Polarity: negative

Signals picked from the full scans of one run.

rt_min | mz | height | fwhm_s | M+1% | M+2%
5.95 | 565.163 | 2.3e4 | 7 | - | -
5.95 | 473.152 | 2.0e4 | 8 | - | -
5.98 | 277.033 | 2.8e5 | 17 | 6 | -
5.98 | 457.096 | 2.0e5 | 18 | 14 | -
5.98 | 293.049 | 2.8e4 | 14 | - | -
5.98 | 403.109 | 2.7e4 | 8 | - | -
5.98 | 526.120 | 2.5e4 | 7 | - | -
5.98 | 258.982 | 1.9e4 | 8 | - | -
5.98 | 703.111 | 1.6e4 | 6 | - | -
6.00 | 399.025 | 5.0e4 | 14 | - | -
6.00 | 401.023 | 3.2e4 | 11 | - | -
6.00 | 985.290 | 3.1e4 | 6 | - | -
6.00 | 528.166 | 2.5e4 | 13 | - | -
6.00 | 837.159 | 2.0e4 | 6 | - | -
6.00 | 487.131 | 1.8e4 | 7 | - | -
6.00 | 537.062 | 1.8e4 | 8 | - | -
6.02 | 643.173 | 1.1e5 | 13 | 33 | -
6.02 | 315.093 | 7.2e4 | 9 | - | -
6.02 | 277.023 | 5.3e4 | 16 | - | -
6.02 | 207.051 | 4.6e4 | 14 | - | -
6.02 | 823.237 | 2.9e4 | 7 | - | -
6.02 | 531.029 | 1.9e4 | 7 | - | -
6.02 | 471.077 | 1.6e4 | 6 | - | -
6.05 | 533.173 | 5.1e4 | 7 | - | -
6.07 | 371.119 | 4.4e5 | 9 | 15 | -
6.07 | 191.056 | 1.6e5 | 9 | - | -
6.07 | 532.144 | 1.5e5 | 7 | 20 | 28
6.07 | 594.144 | 6.8e4 | 6 | - | -
6.07 | 514.133 | 6.7e4 | 9 | - | -
6.07 | 576.135 | 4.8e4 | 7 | - | -
6.07 | 756.198 | 3.3e4 | 6 | - | -
6.07 | 516.130 | 2.4e4 | 6 | - | -
6.07 | 414.072 | 1.8e4 | 6 | - | -
6.09 | 669.192 | 2.0e5 | 6 | 28 | 26
6.09 | 362.109 | 2.0e5 | 7 | - | -
6.09 | 679.221 | 1.3e5 | 6 | 28 | -
6.09 | 352.080 | 1.3e5 | 6 | - | -
6.09 | 542.173 | 1.0e5 | 7 | - | -
6.09 | 731.193 | 7.0e4 | 6 | - | -
6.09 | 414.081 | 5.2e4 | 7 | - | -
6.09 | 524.162 | 5.0e4 | 6 | - | -
6.09 | 831.245 | 4.4e4 | 6 | - | -
6.09 | 354.078 | 3.2e4 | 10 | - | -
6.09 | 489.128 | 3.2e4 | 6 | - | -
6.09 | 182.046 | 2.6e4 | 9 | - | -
6.12 | 748.193 | 3.6e4 | 7 | - | -
6.12 | 611.195 | 3.5e4 | 6 | - | -
6.12 | 780.220 | 2.1e4 | 7 | - | -
6.12 | 415.109 | 2.0e4 | 6 | - | -
6.14 | 389.130 | 1.2e5 | 9 | 17 | -
6.14 | 209.067 | 1.0e5 | 7 | - | -
6.14 | 611.145 | 8.3e4 | 10 | 24 | -
6.14 | 647.172 | 5.5e4 | 6 | - | -
6.14 | 510.125 | 5.0e4 | 6 | - | -
6.14 | 551.184 | 2.2e4 | 13 | - | -
6.14 | 340.090 | 1.9e4 | 7 | - | -
6.17 | 488.106 | 3.6e4 | 7 | - | -
6.17 | 499.154 | 2.4e4 | 12 | - | -
6.17 | 392.062 | 1.6e4 | 7 | - | -
6.19 | 373.077 | 8.4e4 | 9 | - | -
6.19 | 242.052 | 6.9e4 | 9 | - | -
6.19 | 351.057 | 6.4e4 | 6 | - | -
6.19 | 337.100 | 5.8e4 | 10 | - | -
6.19 | 315.081 | 4.8e4 | 7 | - | -
6.19 | 367.111 | 3.8e4 | 6 | - | -
6.19 | 378.077 | 3.6e4 | 4 | - | -
6.19 | 535.130 | 3.5e4 | 7 | - | -
6.19 | 220.032 | 3.5e4 | 6 | - | -
6.19 | 413.058 | 3.4e4 | 4 | - | -
6.19 | 383.106 | 2.9e4 | 7 | - | -
6.19 | 375.074 | 2.8e4 | 7 | - | -
6.19 | 193.013 | 2.3e4 | 7 | - | -
6.19 | 404.105 | 2.2e4 | 10 | - | -
6.19 | 435.077 | 1.7e4 | 9 | - | -
6.19 | 255.004 | 1.6e4 | 6 | - | -
6.19 | 255.014 | 1.6e4 | 7 | - | -
6.19 | 413.049 | 1.6e4 | 6 | - | -
6.22 | 259.023 | 1.9e4 | 16 | - | -
6.27 | 337.078 | 5.6e4 | 10 | - | -
6.27 | 683.167 | 5.2e4 | 8 | 30 | -
6.29 | 269.051 | 1.7e4 | 22 | - | -
6.31 | 378.098 | 2.9e4 | 8 | - | -
6.31 | 423.995 | 2.0e4 | 16 | - | -
6.31 | 309.023 | 1.7e4 | 16 | - | -
6.33 | 322.035 | 1.6e5 | 7 | 8 | -
6.33 | 502.099 | 5.1e4 | 7 | - | -
6.33 | 207.051 | 4.3e4 | 24 | - | -
6.33 | 372.070 | 3.6e4 | 8 | - | -
6.33 | 664.153 | 2.8e4 | 7 | - | -
6.33 | 329.109 | 2.5e4 | 14 | - | -
6.36 | 644.126 | 6.9e4 | 6 | 23 | -
6.36 | 479.127 | 2.8e4 | 8 | - | -
6.36 | 499.131 | 1.9e4 | 6 | - | -
6.36 | 659.169 | 1.7e4 | 6 | - | -
6.38 | 321.083 | 3.0e5 | 9 | 11 | -
6.38 | 501.146 | 2.8e5 | 9 | 19 | 4
6.38 | 643.173 | 2.7e5 | 6 | 28 | 6
6.38 | 663.200 | 1.0e5 | 9 | 25 | 6
6.38 | 545.136 | 6.4e4 | 9 | 20 | -
6.38 | 566.022 | 5.7e4 | 9 | 15 | -
6.38 | 283.067 | 4.7e4 | 7 | - | -
6.38 | 681.129 | 4.3e4 | 6 | 25 | -
6.38 | 419.060 | 4.2e4 | 9 | - | -
6.38 | 419.051 | 3.7e4 | 9 | - | -
6.38 | 665.156 | 3.0e4 | 7 | - | -
6.38 | 303.072 | 2.8e4 | 9 | - | -
6.38 | 357.060 | 2.7e4 | 7 | - | -
6.38 | 367.089 | 2.1e4 | 7 | - | -
6.38 | 445.120 | 1.8e4 | 7 | - | -
6.38 | 741.152 | 1.7e4 | 6 | - | -
6.40 | 205.035 | 4.9e4 | 9 | - | -
6.40 | 527.126 | 3.3e4 | 6 | - | -
6.40 | 585.108 | 3.2e4 | 10 | - | -
6.40 | 385.099 | 2.7e4 | 8 | - | -
6.45 | 513.110 | 8.4e4 | 8 | - | -
6.51 | 325.041 | 6.5e4 | 5 | - | -
6.54 | 267.036 | 8.4e4 | 5 | - | -
6.54 | 877.208 | 4.4e4 | 6 | - | -
6.54 | 133.014 | 2.0e4 | 6 | - | -
6.56 | 191.019 | 1.5e6 | 9 | 6 | 1
6.56 | 383.046 | 1.4e6 | 9 | 13 | 3
6.56 | 391.032 | 1.8e5 | 6 | - | -
6.56 | 575.073 | 1.1e5 | 6 | - | -
6.56 | 191.524 | 7.6e4 | 11 | - | -
6.56 | 767.099 | 6.4e4 | 6 | 35 | -
6.56 | 959.125 | 5.9e4 | 6 | - | -
6.56 | 821.209 | 4.2e4 | 8 | - | -
6.56 | 948.173 | 2.1e4 | 8 | - | -
6.59 | 127.683 | 2.7e4 | 8 | - | -
6.59 | 756.147 | 2.0e4 | 9 | - | -
6.64 | 627.985 | 1.4e5 | 14 | 33 | -
6.64 | 435.958 | 5.9e4 | 19 | 20 | -
6.64 | 820.011 | 4.8e4 | 11 | 44 | -
6.67 | 597.055 | 2.4e5 | 13 | 21 | 6
6.67 | 421.002 | 2.4e5 | 16 | 12 | 8
6.67 | 805.056 | 7.0e4 | 10 | 27 | -
6.67 | 533.136 | 6.1e4 | 14 | 23 | -
6.67 | 613.013 | 4.2e4 | 13 | - | -
6.67 | 481.023 | 3.8e4 | 11 | - | -
6.67 | 789.083 | 3.4e4 | 10 | - | -
6.67 | 857.968 | 2.5e4 | 11 | 43 | -
6.67 | 520.094 | 2.4e4 | 19 | - | -
6.67 | 636.988 | 2.3e4 | 10 | - | -
6.67 | 306.515 | 1.8e4 | 8 | - | -
6.67 | 599.031 | 1.7e4 | 10 | - | -
6.67 | 665.941 | 1.6e4 | 19 | - | -
6.69 | 613.031 | 3.8e5 | 10 | 20 | 8
6.69 | 405.028 | 2.0e5 | 14 | - | -
6.69 | 619.038 | 2.9e4 | 16 | - | -
6.69 | 811.064 | 2.4e4 | 8 | - | -
6.69 | 1019.066 | 2.2e4 | 8 | - | -
6.69 | 841.993 | 2.2e4 | 11 | - | -
6.69 | 1035.037 | 2.1e4 | 8 | - | -
6.69 | 751.168 | 1.6e4 | 7 | - | -
6.72 | 635.012 | 7.7e4 | 13 | 20 | -
6.72 | 650.986 | 5.6e4 | 14 | - | -
6.72 | 827.038 | 5.0e4 | 11 | 25 | -
6.72 | 843.010 | 3.1e4 | 11 | 33 | 18
6.72 | 763.119 | 2.2e4 | 11 | - | -
6.72 | 711.009 | 1.8e4 | 10 | - | -
6.72 | 864.995 | 1.6e4 | 11 | - | -
6.78 | 179.056 | 3.4e4 | 31 | - | -
6.78 | 442.984 | 1.7e4 | 16 | - | -
6.83 | 362.997 | 5.8e4 | 25 | 10 | 9
6.83 | 577.007 | 1.9e4 | 21 | 23 | -
6.88 | 347.023 | 5.0e4 | 31 | 11 | -
6.90 | 475.130 | 2.0e4 | 44 | 16 | -
6.93 | 308.099 | 2.0e4 | 22 | - | -
6.93 | 519.001 | 1.8e4 | 35 | 16 | -
7.05 | 207.051 | 3.7e4 | 115 | - | -
7.70 | 460.995 | 2.6e4 | 51 | 15 | -
7.76 | 289.018 | 5.7e4 | 53 | 8 | -
7.79 | 304.992 | 4.2e4 | 74 | - | -
7.79 | 439.004 | 2.5e4 | 42 | 13 | -
7.79 | 445.021 | 2.0e4 | 46 | - | -
8.17 | 361.039 | 2.7e4 | 17 | 13 | -
8.23 | 433.060 | 4.8e4 | 22 | 14 | 4
8.23 | 449.034 | 2.3e4 | 22 | 17 | -
8.23 | 411.078 | 2.3e4 | 18 | 18 | -
8.27 | 205.035 | 4.6e4 | 28 | 9 | -
8.54 | 659.395 | 1.7e4 | 62 | 34 | -
8.57 | 218.962 | 1.6e4 | 115 | - | -
8.83 | 875.327 | 1.7e4 | 49 | - | -
9.01 | 391.032 | 6.5e4 | 12 | - | -
9.01 | 767.099 | 4.2e4 | 6 | - | -
9.01 | 959.126 | 3.5e4 | 5 | - | -
9.01 | 611.144 | 2.9e4 | 6 | - | -
9.01 | 803.170 | 2.5e4 | 6 | - | -
9.04 | 383.046 | 1.8e6 | 6 | 13 | 2
9.04 | 191.019 | 1.5e6 | 9 | 6 | 2
9.04 | 191.524 | 9.5e4 | 6 | - | -
9.04 | 575.073 | 9.2e4 | 6 | 21 | -
9.04 | 666.138 | 5.2e4 | 6 | - | -
9.04 | 756.147 | 2.8e4 | 5 | - | -
9.04 | 898.194 | 2.7e4 | 5 | - | -
9.04 | 625.161 | 2.6e4 | 6 | - | -
9.04 | 877.210 | 2.5e4 | 6 | - | -
9.09 | 597.055 | 3.0e5 | 10 | 21 | -
9.09 | 613.016 | 8.2e4 | 13 | 26 | -
9.09 | 627.985 | 8.0e4 | 11 | - | -
9.09 | 789.083 | 4.4e4 | 8 | - | -
9.09 | 805.052 | 3.2e4 | 11 | 24 | -
9.09 | 821.019 | 2.8e4 | 11 | - | -
9.12 | 405.028 | 2.5e5 | 11 | 14 | 2
9.12 | 613.033 | 9.3e4 | 10 | - | -
9.12 | 421.002 | 8.5e4 | 11 | 11 | -
9.12 | 811.065 | 5.0e4 | 13 | 30 | -
9.12 | 435.958 | 3.4e4 | 15 | - | -
9.12 | 827.033 | 3.1e4 | 13 | 21 | -
9.12 | 636.988 | 2.3e4 | 10 | - | -
9.12 | 841.994 | 2.2e4 | 10 | - | -
9.12 | 843.001 | 2.0e4 | 13 | - | -
9.12 | 1019.064 | 1.6e4 | 7 | - | -
9.14 | 619.038 | 5.0e4 | 15 | 18 | -
9.14 | 635.013 | 3.6e4 | 15 | 21 | -
9.17 | 427.011 | 1.6e4 | 10 | - | -
9.23 | 419.044 | 6.2e4 | 18 | 14 | -
9.23 | 435.018 | 2.4e4 | 18 | 16 | -
9.31 | 411.078 | 1.7e4 | 28 | 17 | -
9.34 | 205.035 | 6.2e4 | 38 | 7 | 2
9.40 | 433.060 | 4.8e4 | 26 | 14 | 3
9.40 | 449.034 | 1.6e4 | 24 | 16 | -
9.60 | 375.055 | 3.7e4 | 16 | 15 | -
9.63 | 317.049 | 3.4e4 | 12 | 10 | -
9.63 | 327.093 | 2.6e4 | 16 | 11 | -
10.13 | 629.184 | 6.2e4 | 15 | 29 | 6
10.48 | 273.023 | 2.1e4 | 37 | 9 | -
10.54 | 433.060 | 2.8e5 | 15 | 14 | 3
10.54 | 411.078 | 2.6e5 | 11 | 15 | 2
10.54 | 205.035 | 1.6e5 | 27 | 7 | 2
10.54 | 639.103 | 6.4e4 | 11 | 22 | 6
10.54 | 449.034 | 6.2e4 | 23 | 14 | 8
10.54 | 661.085 | 6.1e4 | 13 | 27 | 6
10.54 | 655.066 | 4.4e4 | 13 | 23 | 11
10.54 | 671.040 | 2.8e4 | 11 | 21 | 10
10.54 | 677.061 | 2.6e4 | 13 | 26 | -
10.54 | 883.097 | 2.2e4 | 9 | 24 | 14
10.54 | 455.042 | 2.1e4 | 30 | 14 | -
10.54 | 385.099 | 1.8e4 | 19 | 14 | -
10.54 | 173.009 | 1.8e4 | 13 | - | -
10.54 | 867.129 | 1.8e4 | 11 | 29 | -
10.54 | 554.146 | 1.6e4 | 17 | 24 | -
10.57 | 655.081 | 2.1e4 | 9 | 25 | 23
10.79 | 463.990 | 2.1e4 | 27 | 6 | -
11.30 | 380.156 | 2.5e4 | 15 | 14 | -
11.92 | 218.962 | 1.9e4 | 144 | - | -
12.81 | 293.124 | 1.6e4 | 13 | 14 | -
13.91 | 529.303 | 2.6e4 | 12 | 26 | -
14.11 | 629.184 | 1.2e5 | 13 | 28 | 6
14.11 | 697.173 | 1.6e4 | 13 | 29 | -
14.65 | 403.161 | 1.1e5 | 14 | 18 | 2
14.65 | 1028.349 | 3.4e4 | 12 | 43 | 15
14.65 | 982.345 | 2.0e4 | 12 | 41 | 16
14.65 | 471.149 | 1.7e4 | 14 | 20 | -
15.50 | 443.193 | 2.0e4 | 66 | 23 | -
16.47 | 403.161 | 4.9e4 | 15 | 18 | -
16.72 | 443.193 | 1.8e5 | 14 | 22 | 3
16.72 | 511.181 | 3.0e4 | 14 | 24 | -
16.83 | 341.088 | 6.0e4 | 14 | 15 | -
16.99 | 407.173 | 3.0e4 | 14 | 21 | -
16.99 | 249.088 | 2.0e4 | 19 | 15 | -
16.99 | 429.155 | 1.6e4 | 14 | 25 | 21
16.99 | 203.083 | 1.6e4 | 16 | 12 | -
17.03 | 271.070 | 2.6e4 | 19 | 13 | -
17.03 | 477.162 | 2.3e4 | 14 | 18 | -
17.19 | 323.135 | 2.8e4 | 15 | 12 | -
19.01 | 401.109 | 5.7e4 | 14 | 18 | -
19.01 | 355.104 | 1.9e4 | 14 | 17 | -
19.26 | 371.099 | 9.0e4 | 15 | 17 | 1
19.26 | 325.093 | 7.4e4 | 15 | 15 | -
19.26 | 309.119 | 3.8e4 | 17 | 11 | -
19.26 | 393.081 | 3.4e4 | 17 | 16 | -
19.26 | 679.190 | 3.3e4 | 15 | 34 | 7
19.26 | 651.194 | 2.8e4 | 10 | 33 | 7
19.26 | 545.063 | 2.1e4 | 15 | 20 | 59
19.26 | 351.130 | 1.8e4 | 17 | 13 | -
19.47 | 387.166 | 1.8e5 | 18 | 20 | 2
19.47 | 455.154 | 2.7e4 | 18 | 21 | -
19.47 | 341.088 | 2.4e4 | 14 | 15 | -
19.50 | 741.263 | 2.0e4 | 29 | 45 | 8
19.53 | 447.151 | 7.4e4 | 16 | 20 | 4
19.63 | 399.094 | 1.7e4 | 68 | - | -
19.67 | 421.076 | 2.7e4 | 80 | 18 | -
19.70 | 353.088 | 1.5e5 | 78 | 17 | 1
20.31 | 431.120 | 3.2e4 | 13 | 20 | -
20.39 | 583.204 | 2.2e4 | 14 | 29 | -
20.50 | 597.037 | 1.8e4 | 16 | 31 | 15
20.53 | 353.088 | 9.3e5 | 13 | 17 | 1
20.53 | 707.183 | 4.9e5 | 9 | 33 | 8
20.53 | 729.166 | 1.6e5 | 11 | 33 | 8
20.53 | 421.076 | 1.4e5 | 16 | 17 | -
20.53 | 399.094 | 9.3e4 | 13 | 18 | -
20.53 | 191.056 | 9.2e4 | 13 | 7 | -
20.53 | 375.070 | 7.5e4 | 15 | 15 | -
20.53 | 573.058 | 5.7e4 | 15 | 24 | 59
20.53 | 176.544 | 4.6e4 | 13 | 16 | -
20.53 | 702.199 | 3.2e4 | 16 | 32 | 6
20.53 | 117.697 | 2.2e4 | 9 | 13 | -
20.53 | 353.593 | 2.1e4 | 9 | - | -
20.53 | 389.065 | 1.9e4 | 15 | 17 | 27
20.53 | 489.063 | 1.7e4 | 16 | 21 | -
20.55 | 595.040 | 2.9e4 | 16 | - | -
20.55 | 225.062 | 2.3e4 | 305 | - | -
20.55 | 483.046 | 2.2e4 | 16 | 20 | -
20.73 | 423.151 | 2.9e4 | 13 | 15 | -
20.85 | 387.166 | 4.8e4 | 16 | 18 | -
20.89 | 335.135 | 6.5e4 | 14 | 13 | 1
20.89 | 567.194 | 2.4e4 | 12 | 24 | -
20.97 | 427.183 | 2.3e4 | 15 | 17 | -
21.01 | 355.104 | 2.7e4 | 65 | 16 | -
21.14 | 623.185 | 1.6e4 | 13 | 25 | -
21.28 | 387.166 | 8.5e4 | 15 | 20 | 1
21.87 | 431.193 | 2.0e5 | 20 | 21 | 3
21.87 | 499.181 | 3.8e4 | 20 | 20 | 3
21.87 | 605.158 | 2.0e4 | 20 | 29 | 57
22.08 | 389.182 | 1.6e4 | 16 | 19 | -
22.19 | 351.130 | 3.4e4 | 18 | 15 | 2
22.22 | 355.104 | 2.2e5 | 15 | 17 | 1
22.22 | 575.074 | 2.4e4 | 17 | 29 | 64
22.22 | 423.091 | 2.2e4 | 15 | 17 | -
22.26 | 401.109 | 8.3e4 | 15 | 18 | 2
22.26 | 469.097 | 4.2e4 | 15 | 17 | 4
22.26 | 757.221 | 2.2e4 | 11 | 37 | 9
22.33 | 353.088 | 3.8e4 | 17 | 18 | 2
22.40 | 385.114 | 6.8e4 | 16 | 17 | -
22.75 | 418.209 | 2.5e4 | 28 | 17 | -
23.05 | 491.141 | 7.8e4 | 15 | 23 | 3
23.05 | 559.129 | 1.7e4 | 15 | 23 | 6
23.41 | 355.104 | 1.6e4 | 19 | 19 | -
23.67 | 385.115 | 4.8e4 | 19 | 18 | 1
23.67 | 431.120 | 2.5e4 | 19 | 18 | -
23.72 | 461.167 | 2.8e4 | 16 | 19 | 3
23.99 | 439.183 | 2.7e4 | 16 | 17 | -
24.53 | 583.204 | 1.9e4 | 15 | 26 | 5
24.58 | 403.161 | 8.2e4 | 15 | 20 | 2
24.66 | 355.104 | 1.8e4 | 18 | 18 | -
24.83 | 385.114 | 5.4e4 | 16 | 16 | 2
24.83 | 431.120 | 2.3e4 | 16 | 19 | 3
25.02 | 431.193 | 1.6e4 | 17 | 23 | -
25.07 | 418.209 | 2.2e4 | 36 | 20 | 3
25.20 | 377.182 | 5.3e4 | 19 | 18 | 1
25.48 | 1158.396 | 2.1e4 | 12 | 51 | 19
25.67 | 741.191 | 1.6e4 | 47 | 35 | 10
25.90 | 693.353 | 3.1e4 | 48 | 38 | 8
26.21 | 741.190 | 1.7e5 | 13 | 35 | 9
26.25 | 471.188 | 1.8e5 | 18 | 22 | 3
26.25 | 539.176 | 4.5e4 | 18 | 25 | 5
26.25 | 691.159 | 2.0e4 | 15 | 35 | 57
26.38 | 1314.599 | 6.7e4 | 12 | 64 | 24
26.38 | 679.799 | 2.6e4 | 12 | 61 | -
26.58 | 693.351 | 2.0e5 | 15 | 39 | 9
26.58 | 367.104 | 1.7e4 | 15 | 16 | -
27.33 | 359.135 | 6.2e4 | 17 | 17 | 1
27.90 | 417.177 | 1.8e4 | 19 | 21 | -
28.09 | 457.209 | 1.8e4 | 16 | 24 | -
28.31 | 725.196 | 3.3e4 | 14 | 34 | 8
28.59 | 565.194 | 1.1e5 | 16 | 28 | 5
28.59 | 633.183 | 2.1e4 | 13 | 29 | -
28.72 | 609.147 | 4.8e5 | 15 | 31 | 7
28.72 | 723.141 | 4.2e4 | 15 | 29 | 7
28.72 | 655.154 | 2.4e4 | 10 | 30 | -
28.72 | 304.574 | 2.2e4 | 15 | 31 | -
28.72 | 677.136 | 2.0e4 | 13 | 30 | -
29.06 | 1094.543 | 2.5e4 | 11 | 58 | 21
29.35 | 471.188 | 5.8e4 | 17 | 23 | 4
29.35 | 417.178 | 2.7e4 | 14 | 18 | -
29.35 | 373.188 | 1.9e4 | 17 | 19 | -
30.03 | 1314.595 | 1.5e5 | 13 | 65 | 26
30.03 | 679.799 | 6.5e4 | 13 | 66 | -
30.03 | 1382.593 | 3.3e4 | 10 | 67 | 25
30.24 | 567.209 | 3.7e4 | 18 | 25 | 5
30.24 | 1152.549 | 2.9e4 | 13 | 54 | 20
30.33 | 415.198 | 1.7e4 | 19 | 21 | -
30.51 | 1112.554 | 3.7e4 | 11 | 59 | 21
30.55 | 444.236 | 2.3e4 | 13 | 21 | -
30.63 | 1152.547 | 1.3e5 | 12 | 60 | 24
30.63 | 1220.538 | 2.3e4 | 10 | 58 | 21
30.94 | 1094.542 | 1.0e5 | 16 | 56 | 19
30.94 | 1162.533 | 2.4e4 | 13 | 56 | 20
31.22 | 1094.543 | 7.0e4 | 14 | 54 | 19
31.48 | 1110.539 | 5.0e4 | 11 | 54 | 19
31.48 | 593.153 | 4.9e4 | 13 | 27 | 6
31.95 | 415.198 | 4.5e4 | 15 | 20 | 2
32.25 | 565.194 | 1.1e5 | 17 | 27 | 5
32.25 | 633.183 | 2.0e4 | 14 | 28 | 5
32.29 | 947.251 | 2.5e4 | 16 | 43 | 15
32.42 | 1094.544 | 4.3e4 | 13 | 55 | 20
32.92 | 949.468 | 4.1e4 | 12 | 47 | 14
32.97 | 1145.693 | 3.9e4 | 264 | - | -
33.00 | 1096.555 | 3.6e5 | 11 | 58 | 21
33.00 | 1164.547 | 9.3e4 | 11 | 59 | 21
33.00 | 548.280 | 1.7e4 | 11 | 55 | -
33.04 | 1270.526 | 2.1e4 | 11 | 63 | 94
33.13 | 1152.545 | 9.9e5 | 12 | 58 | 22
33.13 | 1220.537 | 1.6e5 | 12 | 59 | 23
33.13 | 576.275 | 4.8e4 | 10 | 58 | -
33.13 | 1142.518 | 3.8e4 | 12 | 60 | 55
33.13 | 384.189 | 2.0e4 | 9 | 49 | -
33.13 | 1288.526 | 1.7e4 | 12 | 69 | 21
33.16 | 1326.515 | 3.7e4 | 12 | 59 | 81
